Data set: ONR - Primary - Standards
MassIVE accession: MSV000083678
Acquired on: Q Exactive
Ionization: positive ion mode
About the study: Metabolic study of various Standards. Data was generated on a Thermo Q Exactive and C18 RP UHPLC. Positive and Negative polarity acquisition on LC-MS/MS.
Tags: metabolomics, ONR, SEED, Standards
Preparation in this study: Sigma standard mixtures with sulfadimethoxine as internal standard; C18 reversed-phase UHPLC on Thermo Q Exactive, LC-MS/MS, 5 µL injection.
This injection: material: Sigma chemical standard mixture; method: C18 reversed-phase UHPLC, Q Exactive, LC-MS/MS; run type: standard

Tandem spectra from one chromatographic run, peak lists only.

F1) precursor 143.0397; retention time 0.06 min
120.0237 [100], 84.9599 [45], 97.0077 [25], 102.0131 [8], 102.9704 [8], 78.9973 [6], 60.9870 [4]

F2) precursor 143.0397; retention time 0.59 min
120.0237 [100], 84.9599 [35], 97.0077 [22], 102.0131 [7], 102.9704 [6], 78.9972 [6]

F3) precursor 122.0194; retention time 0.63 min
122.0193 [100], 97.0077 [24], 84.9598 [14], 100.0243 [5], 78.9973 [5], 99.0033 [4], 79.0183 [3], 60.9870 [2], 104.0085 [2], 118.0351 [2]

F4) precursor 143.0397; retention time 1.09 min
120.0237 [100], 84.9599 [43], 97.0077 [23], 102.0131 [8], 102.9704 [7], 78.9973 [6], 60.9869 [3]

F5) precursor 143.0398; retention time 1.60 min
120.0238 [100], 84.9599 [41], 97.0077 [24], 102.0131 [9], 102.9704 [7], 78.9973 [6], 60.9869 [4]

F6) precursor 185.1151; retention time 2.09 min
84.9599 [100], 185.1152 [32], 143.9969 [17], 102.9704 [15], 125.9863 [9], 162.0551 [8], 162.0078 [7], 120.9810 [4]

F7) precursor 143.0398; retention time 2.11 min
120.0238 [100], 84.9599 [24], 97.0078 [22], 102.0131 [8], 78.9973 [6], 102.9704 [4]

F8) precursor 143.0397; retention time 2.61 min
120.0237 [100], 97.0078 [24], 84.9599 [15], 79.0181 [8], 102.0131 [7], 78.9973 [7], 60.9582 [5], 60.9869 [3], 88.0233 [3]

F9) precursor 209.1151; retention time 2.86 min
84.9598 [100], 209.1150 [42], 143.9967 [25], 102.9704 [15], 125.9863 [12], 85.9633 [7], 186.9643 [6], 149.0601 [6], 145.0000 [4], 182.0495 [4]

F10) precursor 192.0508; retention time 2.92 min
169.0349 [100], 169.0523 [26], 151.0242 [24], 168.0558 [22], 170.0349 [14], 171.0311 [10], 151.0421 [8], 150.0449 [8], 167.0556 [5], 152.0243 [4]

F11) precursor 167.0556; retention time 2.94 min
84.9599 [100], 167.0557 [30], 102.9704 [17], 149.0451 [9], 120.9809 [4], 143.9971 [4], 125.9863 [3], 151.0244 [3]

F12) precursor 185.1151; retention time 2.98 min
84.9599 [100], 185.1151 [59], 143.9973 [18], 102.9705 [16], 162.0079 [8], 125.9867 [4], 60.9584 [4], 116.0026 [3], 120.9818 [3]

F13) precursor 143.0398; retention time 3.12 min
120.0238 [100], 97.0078 [25], 84.9599 [15], 102.0131 [9], 79.0181 [8], 78.9973 [6], 60.9582 [5], 88.0233 [4], 60.9870 [3]

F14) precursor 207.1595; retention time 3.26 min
84.9599 [100], 143.9971 [25], 125.9865 [16], 102.9704 [16], 120.9809 [3]

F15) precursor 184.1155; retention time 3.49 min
84.9599 [100], 60.9582 [71], 95.0161 [47], 161.0996 [37], 93.0367 [24], 81.0701 [20], 101.9842 [16], 61.0109 [13], 162.0074 [12], 143.9970 [8]

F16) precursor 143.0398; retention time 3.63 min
120.0237 [100], 97.0077 [25], 79.0181 [24], 88.0233 [11], 84.9599 [11], 70.0129 [7], 102.0130 [7], 60.9582 [7], 78.9972 [6]

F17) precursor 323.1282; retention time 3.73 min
259.0854 [100], 277.0958 [53], 241.0749 [26], 223.0658 [5]

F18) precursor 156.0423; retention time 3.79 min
113.9638 [100], 72.9375 [74], 156.0424 [62], 131.9744 [45], 115.9642 [38], 56.9654 [31], 90.9479 [25], 114.9655 [20], 97.9913 [16], 73.9379 [12]

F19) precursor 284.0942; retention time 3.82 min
243.0680 [100], 261.0789 [37], 225.0572 [13], 72.9374 [5], 90.9476 [4], 179.0522 [4], 201.0204 [4], 262.0808 [3], 223.1671 [3], 70.9583 [3]

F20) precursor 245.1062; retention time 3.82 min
245.1060 [100], 227.0956 [49], 56.9654 [5], 238.0721 [2]

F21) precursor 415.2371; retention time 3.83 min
245.1062 [100], 263.1166 [41], 415.2373 [24], 227.0956 [22], 246.1093 [5]

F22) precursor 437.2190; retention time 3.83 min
437.2188 [100], 267.0879 [15], 370.1153 [2], 282.2742 [2], 434.0703 [2], 357.3822 [2]

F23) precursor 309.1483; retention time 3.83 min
245.1063 [100], 263.1167 [44], 227.0957 [25], 246.1100 [6]

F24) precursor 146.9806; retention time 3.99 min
123.9646 [100], 124.0151 [89], 122.0197 [25], 64.9276 [17], 130.0290 [7], 97.0078 [6], 64.9551 [5], 142.0259 [5], 105.9540 [5], 123.0231 [5]

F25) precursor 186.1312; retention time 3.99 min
84.9599 [100], 163.1152 [92], 79.0212 [76], 93.0366 [58], 88.0217 [36], 61.0110 [32], 75.0263 [23], 102.9704 [20], 95.0159 [20], 106.9215 [15]

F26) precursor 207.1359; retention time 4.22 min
84.9599 [100], 143.9970 [24], 125.9865 [16], 102.9705 [15], 120.9813 [4], 207.1377 [3]

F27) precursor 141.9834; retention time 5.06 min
120.0237 [100], 79.0182 [51], 118.9675 [45], 97.0077 [23], 88.0233 [17], 60.9582 [16], 59.9308 [10], 70.0130 [10], 102.0129 [8], 72.9374 [7]

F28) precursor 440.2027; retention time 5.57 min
440.2025 [100], 119.0856 [17], 370.6611 [15], 422.5055 [15], 416.7732 [14], 67.0893 [12]

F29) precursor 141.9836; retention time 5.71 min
79.0182 [100], 88.0233 [45], 70.0129 [23], 120.0238 [19], 118.9676 [15], 56.9654 [6], 60.9582 [6], 97.0078 [5]

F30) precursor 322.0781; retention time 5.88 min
299.0616 [100], 283.0304 [13], 300.0622 [12], 281.0505 [11], 266.9990 [4]
